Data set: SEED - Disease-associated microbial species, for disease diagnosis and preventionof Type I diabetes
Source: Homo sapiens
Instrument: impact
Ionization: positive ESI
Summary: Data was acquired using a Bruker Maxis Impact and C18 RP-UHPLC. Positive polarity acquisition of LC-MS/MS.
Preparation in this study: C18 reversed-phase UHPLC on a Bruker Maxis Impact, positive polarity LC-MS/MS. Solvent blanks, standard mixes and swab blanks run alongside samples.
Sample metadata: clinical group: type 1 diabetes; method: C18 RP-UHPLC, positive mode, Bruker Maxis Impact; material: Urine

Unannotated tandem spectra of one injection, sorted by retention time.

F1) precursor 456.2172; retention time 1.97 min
175.0795 100
192.1061 22
115.0750 19
277.0903 11
176.0838 8
335.0844 8
265.1141 8
301.0770 6
303.0659 5
259.0773 5
177.0770 5
292.0763 5
97.0641 4
312.0672 4
363.0810 4
130.0507 3
378.8715 3
278.0795 3
255.1003 3

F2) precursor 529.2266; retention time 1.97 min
265.1175 100
287.1013 87
130.0499 38
266.1215 13
288.1056 12
147.0772 8
248.0917 6
383.0466 6
401.0526 4
285.1028 4
169.0587 4
136.0762 4
152.0322 4
270.0756 3
255.1040 3
129.0647 3
307.0906 3

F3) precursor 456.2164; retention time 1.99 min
175.0798 100
192.1065 27
115.0747 13
265.1180 9
277.0864 9
176.0835 8
130.0506 6
259.0744 5
301.0779 5
255.1053 5
287.0955 4
312.0721 3
335.0865 3
303.0647 3
378.8724 3

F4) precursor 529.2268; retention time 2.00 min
287.1006 100
265.1176 89
130.0500 32
288.1046 17
266.1196 12
248.0927 9
383.0433 6
136.0777 5
285.1037 5
307.0874 5
401.0523 5
255.1037 5
147.0764 5
270.0752 5
169.0608 4
384.0516 3
365.0287 3
152.0324 3
429.0470 3

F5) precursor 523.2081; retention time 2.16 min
255.1036 100
273.1147 66
237.0920 28
340.1564 22
299.0921 17
322.1446 16
256.1037 14
290.0866 11
188.0626 10
323.1267 10
523.2121 9
97.9911 8
160.0319 7
142.0182 7
214.0753 6
265.1137 5
196.0631 5
170.0521 5
227.0721 5
351.1621 5
297.1167 5
238.0894 4
274.1095 4
341.1501 4
116.0002 4
134.0142 4
324.1346 4
321.0698 4
479.2141 4
287.0971 4
281.0858 4
435.2304 4
402.1498 4
417.2183 3
461.2104 3

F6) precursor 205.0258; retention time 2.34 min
84.9595 100
98.9864 58
116.9976 44
135.0089 31
174.9870 24
144.9921 23
163.0039 23
102.9704 13
181.0166 10
153.0178 8
156.9738 7
120.9826 7
184.9830 4

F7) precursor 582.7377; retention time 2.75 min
582.7377 100
574.7560 6
575.2565 3
127.0883 3
569.2463 3
441.1878 3
573.7340 3
527.1997 2
70.0637 2
568.7401 2
575.7484 2
449.1737 2
319.1266 2
526.2238 2
268.1283 2
497.7045 2
393.1512 2
361.9945 2
526.7271 2
527.7034 1
561.2593 1
249.1649 1
438.1882 1
435.1783 1
142.0489 1
560.7457 1
310.1402 1
501.3338 1
251.0180 1
512.2113 1
229.1354 1
401.4797 1
406.6715 1
569.7325 1
229.0442 1
554.7613 1

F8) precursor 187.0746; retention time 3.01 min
160.0287 100
142.0180 94
124.0078 44
84.9592 32
178.0375 29
116.0020 17
140.0031 17
97.9895 16
152.0246 14
134.0135 12
174.9834 12
158.0124 12
131.0231 11
185.0249 11
132.0364 9
176.0244 8
119.0316 7
98.9854 7
121.9964 7
156.9734 6
114.0220 6
139.0177 6
175.0359 6
115.0534 6
128.0024 6
157.0312 6
166.0639 5

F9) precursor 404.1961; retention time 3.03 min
229.0505 100
269.1193 20
130.0505 17
185.0605 16
157.0659 12
230.0547 11
287.1273 8
251.1070 5
270.1166 5
147.0756 4
142.0189 4
228.0910 4
202.0755 4
141.0188 4
160.0294 3

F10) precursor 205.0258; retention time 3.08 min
84.9595 100
98.9857 44
163.0043 25
116.9967 20
144.9939 16
102.9697 15
181.0121 12
135.0068 11
174.9877 10
109.1009 9
120.9836 5
147.0798 4
119.0877 4
184.9680 4

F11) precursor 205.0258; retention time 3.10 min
84.9590 100
98.9866 68
116.9964 34
174.9841 24
163.0035 22
135.0091 16
102.9701 15
120.9815 12
144.9935 12
105.0703 10
153.0181 8
156.9770 8
181.0162 6
142.0217 5
147.0000 5
160.0308 5
147.0832 5
158.9891 5

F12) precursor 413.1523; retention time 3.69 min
239.1183 100
232.1112 58
235.1324 39
224.0970 38
246.1286 35
253.1145 34
260.1229 25
411.2394 20
233.0780 19
225.0999 17
235.1673 17
122.0259 11
233.1142 11
240.1233 11
275.1150 11
283.1244 10
199.0206 10
411.1998 10
274.1253 9
231.1003 9
247.0983 9
217.0347 7
237.1107 7
261.1414 7
313.1309 7
105.0694 7
211.1324 6

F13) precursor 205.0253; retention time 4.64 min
84.9594 100
98.9860 59
163.0033 34
116.9968 30
144.9918 29
135.0087 20
153.0207 16
102.9707 13
181.0132 9
174.9850 9
120.9803 7
81.9587 4
156.9776 4

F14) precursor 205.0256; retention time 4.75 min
84.9598 100
98.9868 39
116.9962 26
135.0083 21
163.0055 21
102.9695 17
144.9927 14
181.0130 11
153.0191 11
120.9796 7
174.9861 5

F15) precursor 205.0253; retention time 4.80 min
84.9588 100
98.9872 62
144.9928 28
116.9968 27
163.0030 20
102.9708 17
135.0091 16
181.0146 9
153.0190 7
174.9850 7
120.9790 5
184.9719 3

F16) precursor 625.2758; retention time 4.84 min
622.0291 100
623.0316 22
583.2547 15
540.0067 11
233.0076 6
477.9879 5
558.0186 5
584.2582 4
209.0086 4
541.2316 4
565.2458 4
463.1996 3
475.9945 3
251.0189 3

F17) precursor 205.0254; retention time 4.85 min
84.9588 100
98.9862 49
116.9979 34
163.0037 28
144.9925 27
102.9702 27
135.0104 20
153.0190 13
181.0125 12
120.9840 5
101.9868 4

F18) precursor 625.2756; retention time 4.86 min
622.0287 100
623.0312 25
540.0063 11
558.0147 5
477.9903 4
475.9965 3

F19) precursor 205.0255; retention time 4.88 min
84.9593 100
98.9870 42
116.9985 29
163.0027 18
144.9933 18
135.0067 13
102.9697 11
181.0138 8
120.9829 8
153.0178 6
56.9656 4
101.9859 3

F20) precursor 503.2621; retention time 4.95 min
503.2604 100
185.0431 25
271.2398 9
147.1188 6
281.1415 6
377.1594 6

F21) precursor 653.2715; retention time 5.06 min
453.2281 100
233.0083 39
293.0309 32
454.2301 29
205.0142 28
275.0196 28
251.0197 25
435.2184 24
495.2500 21
613.2982 16
477.2377 15
491.1962 12
214.9979 11
187.0038 11
223.0255 10
593.2360 7
551.2192 6
436.2206 6
496.2507 5
455.2339 4
463.1971 4
276.0236 4
247.0251 4
234.0128 4
595.2932 4
337.1058 4
493.2451 4
294.0300 4
411.2110 4
209.0094 3
492.2025 3
177.0224 3
418.2114 3
159.0183 3

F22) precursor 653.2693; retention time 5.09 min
453.2275 100
293.0307 46
233.0074 37
435.2137 29
251.0172 25
454.2281 24
275.0190 23
495.2510 20
187.0020 20
205.0150 19
337.1085 18
215.0003 18
477.2379 17
613.2985 14
223.0224 9
496.2531 9
436.2183 8
593.2357 8
190.9993 8
614.3036 8
551.2097 7
595.2953 7
552.2176 6
165.0927 6
234.0141 6
276.0199 6
455.2324 6

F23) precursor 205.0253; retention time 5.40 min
84.9592 100
163.0039 29
144.9924 28
98.9860 27
116.9969 24
102.9701 19
135.0071 16
153.0185 11
181.0146 7
184.9675 4
174.9843 4

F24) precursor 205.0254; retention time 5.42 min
84.9598 100
98.9863 56
116.9974 28
144.9930 21
102.9703 19
163.0030 18
135.0082 15
153.0169 11
181.0157 8
184.9712 4
174.9858 4
183.0319 3

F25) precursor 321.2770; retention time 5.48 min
209.1526 100
234.9621 12
321.2755 11
84.9590 8
210.1517 6
216.9540 5
269.9211 5
139.0705 5
266.9455 4

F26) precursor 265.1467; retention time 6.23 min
163.0029 100
144.9919 80
98.9864 39
84.9594 38
116.9969 27
181.0149 23
223.1332 17
102.9708 14
135.0097 13
135.0455 13
205.0257 10
153.0205 9
101.9855 8
167.0717 6
177.0282 6
223.0346 5

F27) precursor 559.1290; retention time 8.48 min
559.1317 100
220.9353 9
288.9228 8
330.8847 6
322.8658 5
149.0148 5
90.9772 4
380.8282 4

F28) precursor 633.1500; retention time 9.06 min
337.1053 100
633.1494 77
226.9523 23
338.1080 14
158.9637 9
390.8491 4
498.7946 4

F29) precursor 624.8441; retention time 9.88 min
622.0303 100
226.9524 18
623.0323 14
540.0084 10
216.9270 7
158.9638 5
621.4215 4
558.0214 3
455.9800 3

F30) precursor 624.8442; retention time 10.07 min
622.0284 100
216.9229 30
226.9527 30
623.0313 21
158.9657 15
540.0034 13
218.9208 9
621.4210 8
90.9754 6
455.9907 5
393.9726 4
352.9016 4
149.0186 4
475.9980 4
477.9888 4
558.0076 3

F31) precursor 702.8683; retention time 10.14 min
226.9524 100
644.0139 38
158.9645 21
90.9771 11
362.9282 10
645.0200 8
216.9228 7
294.9385 6
228.9592 5
227.9528 5
430.9117 5

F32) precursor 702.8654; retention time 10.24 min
226.9532 100
158.9654 28
644.0140 22
90.9772 11
362.9284 10
337.0996 7
294.9381 5
265.9612 5

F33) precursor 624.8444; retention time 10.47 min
622.0270 100
226.9531 72
216.9227 53
158.9646 33
623.0278 22
90.9757 10
149.0192 9
622.4329 8
218.9197 7
540.0032 7
120.9881 5
352.8983 5
621.4194 5
227.9562 5
354.8956 5
265.9630 4
477.9947 4
80.9493 3
256.9618 3

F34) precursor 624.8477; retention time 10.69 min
622.0296 100
226.9526 88
216.9234 57
158.9646 40
623.0353 26
90.9770 17
149.0190 10
540.0062 9
352.9001 8
218.9199 7
80.9472 7
217.0036 7
621.9399 6
621.4337 5
393.9670 4
284.9967 4
477.9975 4
475.9955 4
622.4199 4
265.9633 4

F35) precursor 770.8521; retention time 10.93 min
226.9527 100
362.9275 24
158.9664 14
430.9158 13
294.9418 7
265.9647 7
90.9760 6
227.9539 6
256.9642 5
149.0168 3

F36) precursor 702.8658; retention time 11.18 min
226.9523 100
158.9645 30
362.9270 16
90.9764 10
294.9398 7
430.9133 7
644.0169 6
265.9645 5
227.9560 5

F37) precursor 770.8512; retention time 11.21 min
226.9526 100
362.9262 24
158.9652 14
430.9143 14
90.9766 8
294.9389 8
265.9684 4
216.9223 4

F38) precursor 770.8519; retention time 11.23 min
226.9528 100
362.9282 27
158.9641 11
430.9129 11
294.9392 9
90.9768 5
256.9593 4
120.9863 3

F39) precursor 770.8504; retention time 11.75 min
226.9524 100
362.9269 25
430.9166 20
158.9649 18
294.9395 11
227.9561 6
90.9757 5
256.9630 3

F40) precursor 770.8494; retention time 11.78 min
226.9522 100
362.9285 26
158.9653 14
430.9117 7
227.9545 6
294.9394 6
90.9766 5
256.9631 3
498.9026 3
